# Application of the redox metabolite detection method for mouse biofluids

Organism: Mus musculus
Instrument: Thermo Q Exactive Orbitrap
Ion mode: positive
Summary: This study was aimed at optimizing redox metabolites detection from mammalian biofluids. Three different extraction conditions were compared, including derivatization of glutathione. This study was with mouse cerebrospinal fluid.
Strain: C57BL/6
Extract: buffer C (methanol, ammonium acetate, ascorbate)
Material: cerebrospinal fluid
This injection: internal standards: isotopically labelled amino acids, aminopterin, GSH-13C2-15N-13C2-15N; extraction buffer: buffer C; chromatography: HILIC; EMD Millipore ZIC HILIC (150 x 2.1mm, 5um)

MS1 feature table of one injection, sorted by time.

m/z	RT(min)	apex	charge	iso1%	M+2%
226.045	7.55	3.6e4	-	-	-
306.300	7.55	3.0e4	-	-	-
215.035	7.55	2.9e4	-	-	-
109.101	7.55	2.8e4	-	-	-
74.099	7.57	3.6e4	-	-	-
185.117	7.57	2.7e4	-	-	-
126.103	7.57	2.4e4	-	-	-
277.237	7.57	2.0e4	-	-	-
218.987	7.60	4.2e4	-	-	-
164.067	7.63	8.2e4	-	-	-
197.975	7.63	4.2e4	-	-	-
142.159	7.63	3.7e4	-	-	-
354.123	7.63	3.6e4	-	-	-
194.154	7.63	2.8e4	-	-	-
80.049	7.63	2.8e4	-	-	-
126.091	7.63	2.7e4	-	-	-
183.102	7.63	2.5e4	-	-	-
122.060	7.63	2.3e4	-	-	-
527.435	7.63	2.2e4	-	-	-
141.051	7.65	5.9e4	-	-	-
173.201	7.65	3.6e4	-	-	-
159.157	7.65	3.5e4	-	-	-
251.988	7.65	3.3e4	-	-	-
189.087	7.65	3.0e4	-	-	-
237.017	7.65	2.7e4	-	-	-
247.227	7.65	2.3e4	-	-	-
141.139	7.65	2.3e4	-	-	-
319.284	7.68	3.3e4	-	-	-
169.086	7.68	2.8e4	-	-	-
322.258	7.68	2.4e4	-	-	-
417.238	7.68	2.2e4	-	-	-
125.038	7.68	1.9e4	-	-	-
170.964	7.70	3.4e4	-	-	-
181.008	7.70	3.2e4	-	-	-
464.144	7.70	2.8e4	-	-	-
167.147	7.70	2.3e4	-	-	-
126.066	7.70	2.1e4	-	-	-
223.064	7.70	2.0e4	-	-	-
124.897	7.73	4.2e4	-	-	-
422.028	7.73	4.0e4	-	-	-
600.467	7.73	2.1e4	-	-	-
174.112	7.73	2.0e4	-	-	-
143.081	7.75	6.2e4	-	-	-
227.111	7.75	4.2e4	-	-	-
231.170	7.75	4.1e4	-	-	-
276.144	7.75	4.0e4	-	-	-
229.109	7.75	4.0e4	-	-	-
186.076	7.75	3.6e4	-	-	-
125.096	7.75	3.1e4	-	-	-
307.066	7.78	4.7e4	-	-	-
126.895	7.78	4.4e4	-	-	-
266.961	7.78	2.6e4	-	-	-
238.180	7.80	3.4e4	-	-	-
144.066	7.83	8.7e4	-	-	-
247.165	7.83	4.5e4	-	-	-
410.186	7.83	2.4e4	-	-	-
279.180	7.83	2.1e4	-	-	-
314.146	7.83	2.0e4	-	-	-
224.977	7.85	7.7e4	-	-	-
580.322	7.85	6.6e4	-	-	-
183.162	7.85	6.6e4	-	-	-
228.035	7.85	3.9e4	-	-	-
609.026	7.85	3.4e4	-	-	-
441.022	7.85	3.3e4	-	-	-
277.179	7.85	3.3e4	-	-	-
205.137	7.85	3.1e4	-	-	-
498.991	7.85	2.9e4	-	-	-
355.116	7.85	2.6e4	-	-	-
142.086	7.85	2.2e4	-	-	-
148.982	7.88	9.2e4	-	-	-
88.112	7.88	8.6e4	-	-	-
312.976	7.88	7.4e4	-	-	-
380.241	7.88	5.8e4	-	-	-
389.000	7.88	5.1e4	-	-	-
182.033	7.88	4.6e4	-	-	-
410.991	7.88	4.0e4	-	-	-
164.117	7.88	3.7e4	-	-	-
559.036	7.88	3.7e4	-	-	-
250.029	7.88	2.9e4	-	-	-
170.118	7.88	2.9e4	-	-	-
489.360	7.88	2.9e4	-	-	-
601.522	7.88	2.8e4	-	-	-
311.980	7.88	2.8e4	-	-	-
876.798	7.88	2.5e4	-	-	-
361.222	7.88	2.3e4	-	-	-
286.055	7.88	1.9e4	-	-	-
581.030	7.90	6.9e4	-	-	-
373.022	7.90	3.7e4	-	-	-
195.088	7.90	3.0e4	-	-	-
902.814	7.90	2.9e4	-	-	-
288.253	7.90	2.6e4	-	-	-
278.087	7.93	6.1e4	-	-	-
222.097	7.93	4.2e4	-	-	-
398.130	7.93	3.4e4	-	-	-
575.013	7.93	3.3e4	-	-	-
684.611	7.93	3.1e4	-	-	-
262.128	7.93	2.7e4	-	-	-
249.108	7.95	1.1e5	-	-	-
74.098	7.95	7.3e4	-	-	-
155.010	7.95	7.2e4	-	-	-
